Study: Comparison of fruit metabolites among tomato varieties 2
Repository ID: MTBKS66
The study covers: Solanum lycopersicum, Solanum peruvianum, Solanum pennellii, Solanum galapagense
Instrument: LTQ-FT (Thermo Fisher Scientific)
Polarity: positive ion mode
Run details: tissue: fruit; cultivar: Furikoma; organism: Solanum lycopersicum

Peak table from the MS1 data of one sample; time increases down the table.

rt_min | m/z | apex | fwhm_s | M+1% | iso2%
42.61 | 379.044 | 5.6e3 | 21 | - | -
42.66 | 421.766 | 1.2e4 | 19 | - | -
42.66 | 1495.776 | 9.8e3 | 24 | - | -
42.66 | 786.585 | 7.1e3 | 12 | - | -
42.66 | 1101.659 | 6.3e3 | 30 | - | -
42.66 | 377.047 | 3.9e3 | 9 | - | -
42.69 | 782.553 | 1.6e4 | 21 | - | -
42.69 | 810.384 | 9.9e3 | 37 | - | -
42.69 | 811.403 | 8.0e3 | 36 | - | -
42.69 | 237.188 | 6.8e3 | 41 | - | -
42.72 | 239.212 | 8.5e3 | 14 | - | -
42.72 | 1124.644 | 7.1e3 | 15 | - | -
42.75 | 378.020 | 7.1e3 | 18 | - | -
42.81 | 378.040 | 4.0e4 | 16 | 19 | -
42.81 | 540.940 | 1.2e4 | 20 | - | -
42.81 | 782.552 | 1.1e4 | 16 | - | -
42.86 | 780.536 | 8.0e3 | 17 | - | -
42.86 | 1123.645 | 5.2e3 | 10 | - | -
42.89 | 380.029 | 2.6e4 | 31 | - | -
42.89 | 308.001 | 1.7e4 | 9 | - | -
42.89 | 469.348 | 4.7e3 | 11 | - | -
42.94 | 1104.623 | 1.3e4 | 20 | - | -
42.97 | 496.333 | 5.3e4 | 18 | 19 | -
42.97 | 610.305 | 7.5e3 | 15 | - | -
42.97 | 540.641 | 5.0e3 | 11 | - | -
43.02 | 1253.915 | 7.9e3 | 9 | - | -
43.02 | 810.440 | 7.9e3 | 15 | - | -
43.05 | 142.098 | 9.6e3 | 25 | - | -
43.05 | 143.118 | 6.3e3 | 11 | - | -
43.05 | 759.512 | 6.0e3 | 15 | - | -
43.07 | 308.001 | 2.0e4 | 19 | - | -
43.13 | 760.515 | 6.1e3 | 13 | - | -
43.16 | 540.624 | 8.3e3 | 18 | - | -
43.22 | 1366.859 | 2.7e4 | 53 | 78 | 35
43.22 | 539.615 | 1.1e4 | 18 | - | -
43.22 | 1120.738 | 8.9e3 | 13 | - | -
43.22 | 812.425 | 8.2e3 | 23 | - | -
43.25 | 744.558 | 3.2e4 | 243 | - | -
43.25 | 380.029 | 2.6e4 | 26 | - | -
43.25 | 266.233 | 2.0e4 | 9 | - | -
43.25 | 719.546 | 1.9e4 | 59 | - | -
43.25 | 381.036 | 1.7e4 | 7 | - | -
43.25 | 316.285 | 1.5e4 | 11 | - | -
43.25 | 607.267 | 1.3e4 | 127 | - | -
43.25 | 718.525 | 1.1e4 | 16 | - | -
43.25 | 818.919 | 1.1e4 | 24 | - | -
43.25 | 239.212 | 9.4e3 | 25 | - | -
43.25 | 522.348 | 8.2e3 | 15 | - | -
43.25 | 235.176 | 7.0e3 | 7 | - | -
43.25 | 610.316 | 5.4e3 | 9 | - | -
43.28 | 522.358 | 3.8e4 | 17 | 35 | -
43.28 | 249.207 | 2.2e4 | 70 | - | -
43.28 | 398.762 | 1.1e4 | 17 | - | -
43.28 | 781.587 | 1.0e4 | 41 | - | -
43.28 | 379.044 | 9.0e3 | 20 | - | -
43.31 | 540.605 | 1.7e4 | 28 | - | -
43.31 | 782.554 | 1.1e4 | 34 | - | -
43.31 | 609.240 | 6.8e3 | 44 | - | -
43.34 | 759.605 | 1.4e4 | 172 | - | -
43.40 | 266.233 | 1.8e4 | 15 | - | -
43.40 | 810.439 | 7.6e3 | 28 | - | -
43.44 | 718.543 | 4.0e4 | 206 | - | -
43.44 | 142.098 | 6.6e3 | 27 | - | -
43.44 | 810.883 | 6.6e3 | 28 | - | -
43.44 | 745.504 | 6.2e3 | 19 | - | -
43.47 | 380.037 | 1.2e4 | 64 | - | -
43.47 | 380.043 | 7.0e3 | 37 | - | -
43.47 | 469.347 | 6.6e3 | 27 | - | -
43.47 | 760.609 | 6.2e3 | 35 | - | -
43.50 | 379.035 | 1.2e4 | 34 | - | -
43.50 | 540.957 | 7.1e3 | 13 | - | -
43.50 | 377.032 | 6.8e3 | 15 | - | -
43.50 | 380.043 | 6.5e3 | 30 | - | -
43.56 | 745.561 | 1.5e4 | 150 | - | -
43.59 | 266.233 | 2.2e4 | 17 | - | -
43.59 | 376.023 | 7.8e3 | 140 | - | -
43.59 | 810.940 | 6.4e3 | 50 | - | -
43.59 | 311.995 | 6.2e3 | 19 | - | -
43.63 | 470.359 | 1.0e4 | 65 | - | -
43.63 | 540.622 | 7.3e3 | 9 | - | -
43.66 | 761.584 | 2.4e4 | 185 | - | -
43.66 | 610.297 | 7.0e3 | 17 | - | -
43.69 | 1103.714 | 8.5e3 | 32 | - | -
43.69 | 1132.748 | 6.7e3 | 11 | - | -
43.69 | 784.577 | 5.9e3 | 17 | - | -
43.69 | 760.518 | 5.0e3 | 25 | - | -
43.72 | 378.041 | 4.0e4 | 9 | - | -
43.72 | 611.277 | 5.5e3 | 36 | - | -
43.75 | 1366.856 | 2.9e4 | 150 | 85 | 33
43.75 | 1123.643 | 1.2e4 | 13 | - | -
43.75 | 729.532 | 1.1e4 | 50 | - | -
43.75 | 811.403 | 1.1e4 | 34 | - | -
43.75 | 398.763 | 9.7e3 | 13 | - | -
43.75 | 1102.668 | 6.0e3 | 11 | - | -
43.78 | 380.029 | 2.3e4 | 30 | - | -
43.78 | 309.999 | 1.9e4 | 43 | - | -
43.78 | 609.312 | 7.8e3 | 84 | - | -
43.81 | 697.486 | 8.4e3 | 17 | - | -
43.88 | 760.596 | 7.1e3 | 26 | - | -
43.91 | 142.098 | 9.3e3 | 19 | - | -
43.91 | 377.046 | 7.8e3 | 28 | - | -
43.91 | 760.549 | 7.7e3 | 28 | - | -
43.91 | 1101.664 | 4.8e3 | 13 | - | -
43.94 | 728.529 | 2.2e4 | 58 | - | -
43.97 | 818.417 | 7.7e3 | 36 | - | -
43.97 | 943.643 | 7.1e3 | 34 | - | -
44.00 | 1495.789 | 1.1e4 | 36 | - | -
44.06 | 758.510 | 1.3e4 | 169 | - | -
44.06 | 810.886 | 6.9e3 | 13 | - | -
44.09 | 746.502 | 3.6e4 | 37 | 45 | -
44.09 | 380.028 | 2.3e4 | 17 | - | -
44.09 | 308.001 | 2.1e4 | 77 | - | -
44.09 | 266.233 | 2.0e4 | 38 | - | -
44.09 | 732.557 | 1.6e4 | 66 | - | -
44.09 | 729.533 | 1.1e4 | 28 | - | -
44.09 | 1070.858 | 7.7e3 | 13 | - | -
44.09 | 541.274 | 7.1e3 | 15 | - | -
44.09 | 1102.666 | 6.2e3 | 9 | - | -
44.09 | 540.623 | 6.1e3 | 20 | - | -
44.13 | 812.550 | 9.6e3 | 15 | - | -
44.13 | 470.359 | 8.2e3 | 17 | - | -
44.13 | 235.175 | 6.4e3 | 24 | - | -
44.19 | 378.040 | 4.4e4 | 32 | 17 | 18
44.19 | 394.320 | 1.0e4 | 13 | - | -
44.22 | 811.403 | 9.8e3 | 54 | - | -
44.28 | 239.212 | 7.9e3 | 19 | - | -
44.28 | 609.240 | 5.7e3 | 39 | - | -
44.31 | 757.565 | 1.7e4 | 15 | - | -
44.34 | 1367.876 | 1.1e4 | 25 | - | -
44.38 | 779.573 | 4.1e4 | 58 | - | -
44.38 | 941.628 | 3.0e4 | 58 | - | -
44.38 | 381.037 | 2.2e4 | 72 | - | -
44.38 | 309.998 | 1.8e4 | 13 | - | -
44.38 | 541.617 | 1.1e4 | 58 | - | -
44.47 | 617.517 | 4.1e4 | 60 | 42 | -
44.47 | 760.596 | 8.2e3 | 13 | - | -
44.50 | 958.652 | 2.9e4 | 56 | 57 | -
44.50 | 780.575 | 2.2e4 | 60 | - | -
44.50 | 702.512 | 1.2e4 | 21 | - | -
44.50 | 1102.665 | 6.5e3 | 15 | - | -
44.50 | 1133.751 | 4.9e3 | 13 | - | -
44.53 | 382.030 | 1.5e4 | 36 | - | -
44.53 | 759.511 | 7.2e3 | 25 | - | -
44.56 | 788.551 | 1.6e4 | 64 | - | -
44.60 | 730.507 | 2.3e4 | 58 | 60 | -
44.60 | 249.208 | 9.5e3 | 15 | - | -
44.60 | 540.622 | 8.9e3 | 15 | - | -
44.60 | 786.588 | 4.7e3 | 21 | - | -
44.63 | 380.028 | 2.6e4 | 36 | - | -
44.63 | 309.999 | 2.1e4 | 36 | - | -
44.63 | 942.632 | 1.5e4 | 64 | - | -
44.63 | 235.175 | 7.6e3 | 43 | - | -
44.63 | 718.521 | 5.4e3 | 23 | - | -
44.63 | 377.034 | 5.3e3 | 17 | - | -
44.63 | 610.215 | 5.2e3 | 13 | - | -
44.66 | 376.043 | 4.3e4 | 401 | - | -
44.66 | 540.938 | 8.0e3 | 13 | - | -
44.69 | 695.469 | 8.7e3 | 46 | - | -
44.72 | 308.001 | 2.1e4 | 19 | - | -
44.72 | 719.545 | 1.3e4 | 22 | - | -
44.72 | 1120.739 | 9.3e3 | 26 | - | -
44.75 | 266.233 | 2.1e4 | 13 | - | -
44.75 | 611.274 | 7.0e3 | 20 | - | -
44.78 | 309.999 | 1.8e4 | 28 | - | -
44.81 | 1118.690 | 1.1e4 | 19 | 47 | -
44.81 | 522.357 | 1.0e4 | 35 | - | -
44.81 | 610.263 | 6.4e3 | 11 | - | -
44.84 | 1132.747 | 1.0e4 | 35 | - | -
44.88 | 378.040 | 4.2e4 | 18 | - | -
44.88 | 381.037 | 2.4e4 | 17 | - | -
44.88 | 702.512 | 9.7e3 | 7 | - | -
44.88 | 742.543 | 8.9e3 | 22 | - | -
44.88 | 617.504 | 7.4e3 | 17 | - | -
44.88 | 143.118 | 6.2e3 | 13 | - | -
44.88 | 772.571 | 5.8e3 | 17 | - | -
44.94 | 733.562 | 6.3e3 | 15 | - | -
45.00 | 540.939 | 1.0e4 | 37 | - | -
45.00 | 818.918 | 1.0e4 | 37 | - | -
45.00 | 810.439 | 9.1e3 | 50 | - | -
45.00 | 1124.645 | 6.0e3 | 29 | - | -
45.03 | 759.558 | 5.1e4 | 120 | - | -
45.03 | 758.618 | 8.6e3 | 31 | 58 | -
45.03 | 376.050 | 8.4e3 | 26 | - | -
45.03 | 378.020 | 7.6e3 | 39 | - | -
45.03 | 379.044 | 5.3e3 | 17 | - | -
45.12 | 781.563 | 8.0e3 | 26 | - | -
45.15 | 469.348 | 7.4e3 | 71 | - | -
45.18 | 381.037 | 2.0e4 | 16 | - | -
45.18 | 609.312 | 7.9e3 | 58 | - | -
45.21 | 810.383 | 7.8e3 | 14 | - | -
45.21 | 726.364 | 5.8e3 | 29 | - | -
45.24 | 279.160 | 2.1e4 | 14 | - | -
45.27 | 1103.711 | 1.1e4 | 78 | - | -
45.27 | 780.561 | 1.1e4 | 26 | - | -
45.27 | 470.357 | 7.9e3 | 16 | - | -
45.30 | 308.002 | 2.0e4 | 31 | - | -
45.30 | 540.939 | 1.1e4 | 39 | - | -
45.30 | 1495.793 | 1.0e4 | 22 | - | -
45.30 | 728.530 | 9.1e3 | 15 | - | -
45.30 | 235.176 | 8.6e3 | 47 | - | -
45.30 | 609.240 | 4.8e3 | 11 | - | -
45.33 | 787.614 | 1.1e4 | 16 | - | -
45.36 | 1118.684 | 7.3e3 | 18 | - | -
45.36 | 1125.650 | 5.4e3 | 20 | - | -
45.36 | 236.177 | 5.0e3 | 21 | - | -
45.39 | 610.300 | 9.7e3 | 34 | - | -
45.39 | 1139.617 | 8.0e3 | 36 | - | -
45.39 | 745.506 | 6.1e3 | 16 | - | -
45.42 | 786.588 | 6.7e3 | 32 | - | -
45.42 | 1071.860 | 6.5e3 | 18 | - | -
45.45 | 810.452 | 4.4e3 | 27 | - | -
45.48 | 541.617 | 7.7e3 | 20 | - | -
45.51 | 249.206 | 1.5e4 | 13 | - | -
45.51 | 818.417 | 1.1e4 | 16 | - | -
45.54 | 772.590 | 3.1e4 | 264 | - | -
45.54 | 309.998 | 1.9e4 | 14 | - | -
45.54 | 730.542 | 8.6e3 | 16 | - | -
45.54 | 540.622 | 7.3e3 | 9 | - | -
45.54 | 810.940 | 6.7e3 | 32 | - | -
45.54 | 379.030 | 5.6e3 | 21 | - | -
45.57 | 726.361 | 8.7e3 | 21 | - | -
45.57 | 1101.659 | 8.3e3 | 30 | - | -
45.57 | 1140.621 | 7.3e3 | 18 | - | -
45.57 | 609.326 | 3.9e3 | 9 | - | -
45.60 | 421.766 | 6.6e3 | 20 | - | -
45.66 | 266.233 | 2.1e4 | 64 | - | -
45.66 | 611.276 | 5.9e3 | 38 | - | -
45.69 | 309.999 | 2.1e4 | 42 | - | -
45.75 | 381.036 | 2.3e4 | 32 | - | -
45.75 | 760.596 | 5.9e3 | 21 | - | -
45.78 | 932.635 | 1.2e4 | 42 | - | -
45.78 | 592.503 | 9.0e3 | 16 | - | -
45.81 | 719.545 | 9.7e3 | 16 | - | -
45.81 | 541.273 | 6.5e3 | 21 | - | -
45.84 | 811.403 | 1.4e4 | 20 | - | -
45.84 | 810.885 | 7.3e3 | 14 | - | -
45.84 | 810.957 | 6.6e3 | 19 | - | -
45.86 | 753.556 | 1.6e4 | 37 | - | -
45.89 | 695.468 | 1.0e4 | 67 | - | -
45.93 | 773.594 | 1.7e4 | 125 | - | -
45.98 | 591.501 | 1.5e4 | 48 | 52 | -
45.98 | 810.438 | 1.2e4 | 19 | - | -
45.98 | 1118.687 | 1.1e4 | 18 | - | -
45.98 | 269.815 | 9.4e3 | 12 | - | -
45.98 | 933.640 | 8.6e3 | 16 | - | -
45.98 | 1070.861 | 6.1e3 | 14 | - | -
46.01 | 379.035 | 1.3e4 | 30 | - | -
46.04 | 249.206 | 1.7e4 | 34 | - | -
46.04 | 915.610 | 9.8e3 | 34 | - | -
46.04 | 540.604 | 9.6e3 | 23 | - | -
46.04 | 818.416 | 9.2e3 | 16 | - | -
46.07 | 760.546 | 6.0e3 | 18 | - | -
46.07 | 236.188 | 5.7e3 | 12 | - | -
46.10 | 376.043 | 4.1e4 | 195 | 16 | -
46.10 | 541.284 | 2.3e4 | 25 | - | -
46.10 | 338.343 | 1.7e4 | 46 | - | -
46.10 | 756.573 | 7.8e3 | 16 | - | -
46.10 | 697.484 | 6.5e3 | 18 | - | -
46.13 | 757.562 | 5.5e4 | 251 | - | -
46.13 | 1103.711 | 1.0e4 | 92 | - | -
46.13 | 783.576 | 9.7e3 | 16 | - | -
46.13 | 730.543 | 9.0e3 | 21 | - | -
46.13 | 1495.790 | 8.5e3 | 14 | - | -
46.13 | 757.543 | 7.8e3 | 32 | - | -
46.13 | 540.622 | 7.7e3 | 26 | - | -
46.16 | 345.283 | 9.2e3 | 11 | - | -
46.22 | 811.924 | 2.0e4 | 246 | - | -
46.22 | 786.584 | 6.7e3 | 9 | - | -
46.28 | 609.311 | 9.4e3 | 25 | - | -
46.31 | 609.242 | 6.4e3 | 28 | - | -
46.34 | 309.998 | 2.0e4 | 16 | - | -
46.34 | 382.030 | 1.6e4 | 135 | - | -
46.34 | 379.034 | 1.2e4 | 19 | - | -
46.34 | 1120.735 | 9.1e3 | 21 | - | -
46.34 | 1123.720 | 6.4e3 | 24 | - | -
46.39 | 378.039 | 4.4e4 | 76 | - | -
46.39 | 540.604 | 1.2e4 | 12 | - | -
46.39 | 730.542 | 1.1e4 | 26 | - | -
46.45 | 381.037 | 2.1e4 | 35 | - | -
46.45 | 810.939 | 8.1e3 | 26 | - | -
46.45 | 236.178 | 5.5e3 | 14 | - | -
46.48 | 308.001 | 2.1e4 | 22 | - | -
46.48 | 249.206 | 1.5e4 | 24 | - | -
46.48 | 818.416 | 1.3e4 | 26 | - | -
46.48 | 327.272 | 1.2e4 | 81 | - | -
46.48 | 1070.860 | 9.7e3 | 36 | - | -
46.48 | 810.382 | 9.2e3 | 28 | - | -
46.48 | 1118.689 | 6.1e3 | 24 | - | -
46.48 | 540.957 | 4.3e3 | 12 | - | -
46.51 | 379.044 | 9.7e3 | 19 | - | -
46.51 | 1132.746 | 8.3e3 | 29 | - | -
46.54 | 740.508 | 1.4e4 | 15 | - | -
46.54 | 376.050 | 6.3e3 | 94 | - | -
46.57 | 1368.861 | 9.8e3 | 31 | - | -
46.59 | 377.038 | 1.3e4 | 43 | - | -
46.59 | 702.473 | 1.1e4 | 17 | - | -
46.62 | 381.037 | 2.1e4 | 17 | - | -
46.76 | 784.590 | 1.2e4 | 38 | - | -
46.76 | 540.939 | 1.0e4 | 74 | - | -
46.76 | 470.358 | 1.0e4 | 39 | - | -
46.79 | 380.043 | 7.1e3 | 43 | - | -
46.82 | 308.001 | 2.5e4 | 17 | - | -
46.82 | 811.402 | 9.7e3 | 29 | - | -
46.82 | 810.939 | 6.3e3 | 20 | - | -
46.85 | 309.998 | 2.8e4 | 29 | - | -
46.85 | 1253.540 | 1.6e4 | 27 | 66 | -
46.85 | 746.501 | 1.1e4 | 49 | - | -
46.85 | 609.241 | 6.9e3 | 68 | - | -
46.85 | 756.575 | 6.8e3 | 55 | - | -
46.88 | 266.233 | 2.0e4 | 99 | - | -
46.88 | 609.312 | 6.4e3 | 39 | - | -
46.88 | 1101.664 | 5.5e3 | 13 | - | -
46.99 | 378.020 | 6.2e3 | 63 | - | -
47.02 | 403.234 | 1.7e4 | 8 | - | -
47.02 | 818.416 | 1.3e4 | 15 | - | -
47.02 | 610.299 | 9.1e3 | 13 | - | -
47.05 | 381.036 | 2.3e4 | 18 | - | -
47.05 | 540.604 | 9.6e3 | 22 | - | -
47.05 | 741.501 | 6.9e3 | 12 | - | -
47.13 | 378.040 | 4.3e4 | 30 | 13 | -
47.16 | 308.001 | 2.2e4 | 20 | - | -
47.16 | 309.999 | 2.0e4 | 20 | - | -
47.16 | 249.206 | 1.5e4 | 52 | - | -
47.16 | 382.030 | 1.4e4 | 41 | - | -
47.16 | 345.283 | 6.4e3 | 17 | - | -
47.18 | 818.919 | 8.6e3 | 15 | - | -
47.18 | 1118.689 | 8.0e3 | 35 | - | -
47.24 | 610.262 | 5.0e3 | 21 | - | -
47.27 | 380.041 | 5.9e3 | 43 | - | -
47.29 | 740.498 | 2.1e4 | 11 | - | -
47.32 | 1126.696 | 8.5e3 | 16 | - | -
47.32 | 609.315 | 5.5e3 | 10 | - | -
47.35 | 754.544 | 6.4e3 | 21 | - | -
47.38 | 756.540 | 1.6e4 | 11 | - | -
47.38 | 698.561 | 1.1e4 | 33 | - | -
47.38 | 539.630 | 8.0e3 | 18 | - | -
47.38 | 741.498 | 7.4e3 | 28 | - | -
47.38 | 1140.623 | 7.1e3 | 18 | - | -
47.38 | 379.043 | 5.8e3 | 15 | - | -
47.40 | 309.998 | 1.9e4 | 6 | - | -
47.51 | 810.884 | 5.7e3 | 23 | - | -
47.51 | 756.522 | 5.3e3 | 35 | - | -
47.51 | 1364.838 | 5.1e3 | 15 | - | -
47.54 | 309.998 | 2.2e4 | 22 | - | -
47.54 | 540.604 | 1.2e4 | 31 | - | -
47.57 | 740.541 | 2.5e4 | 92 | 34 | -
47.57 | 599.411 | 6.8e3 | 8 | - | -
47.62 | 740.553 | 1.1e4 | 56 | - | -
47.65 | 617.423 | 8.6e3 | 15 | - | -
47.65 | 235.175 | 8.1e3 | 50 | - | -
47.65 | 235.176 | 8.1e3 | 54 | - | -
47.70 | 381.036 | 2.0e4 | 20 | - | -
47.70 | 695.468 | 8.7e3 | 27 | - | -
47.73 | 382.030 | 1.5e4 | 18 | - | -
47.73 | 611.275 | 5.7e3 | 18 | - | -
47.76 | 812.423 | 8.4e3 | 15 | - | -
47.76 | 730.542 | 8.4e3 | 37 | - | -
47.76 | 540.930 | 6.1e3 | 19 | - | -
47.76 | 1125.655 | 5.8e3 | 15 | - | -
47.79 | 740.508 | 4.4e4 | 96 | 49 | -
47.79 | 377.038 | 1.6e4 | 25 | - | -
47.79 | 818.416 | 8.9e3 | 17 | - | -
47.81 | 469.348 | 7.3e3 | 23 | - | -
47.81 | 1139.696 | 5.2e3 | 18 | 79 | -
47.81 | 741.556 | 4.5e3 | 13 | - | -
47.84 | 633.418 | 1.1e4 | 24 | - | -
47.84 | 732.556 | 1.0e4 | 76 | - | -
47.84 | 786.587 | 7.8e3 | 23 | - | -
47.84 | 782.571 | 7.0e3 | 12 | - | -
47.84 | 378.020 | 7.0e3 | 24 | - | -
47.84 | 760.516 | 5.7e3 | 10 | - | -
47.84 | 810.452 | 5.2e3 | 10 | - | -
47.87 | 609.240 | 5.3e3 | 19 | - | -
47.90 | 615.407 | 1.7e4 | 29 | - | -
47.90 | 556.444 | 7.1e3 | 7 | - | -
47.90 | 746.564 | 7.1e3 | 10 | - | -
47.93 | 1132.746 | 7.8e3 | 10 | - | -
47.93 | 380.042 | 7.2e3 | 86 | - | -
47.93 | 760.562 | 5.1e3 | 10 | - | -
47.98 | 309.998 | 2.1e4 | 14 | - | -
48.01 | 1495.780 | 7.9e3 | 9 | - | -
48.07 | 376.023 | 6.0e3 | 122 | - | -
48.10 | 469.348 | 7.5e3 | 28 | - | -
48.10 | 1101.662 | 6.2e3 | 56 | 85 | -
48.13 | 758.555 | 4.7e4 | 75 | - | -
48.13 | 810.399 | 2.1e4 | 56 | - | -
48.13 | 308.001 | 2.1e4 | 52 | - | -
48.13 | 1367.855 | 1.9e4 | 33 | - | -
48.13 | 1253.536 | 1.9e4 | 16 | 49 | -
48.13 | 382.030 | 1.5e4 | 64 | - | -
48.13 | 810.436 | 1.0e4 | 10 | - | -
48.13 | 1120.736 | 9.7e3 | 26 | - | -
48.13 | 742.516 | 7.3e3 | 7 | - | -
48.16 | 1139.617 | 1.4e4 | 14 | - | -
48.16 | 760.560 | 8.7e3 | 9 | - | -
48.21 | 308.001 | 2.0e4 | 9 | - | -
48.21 | 470.358 | 1.2e4 | 41 | - | -
48.21 | 1103.708 | 1.1e4 | 33 | - | -
48.21 | 754.540 | 8.9e3 | 21 | - | -
48.24 | 249.206 | 1.2e4 | 60 | - | -
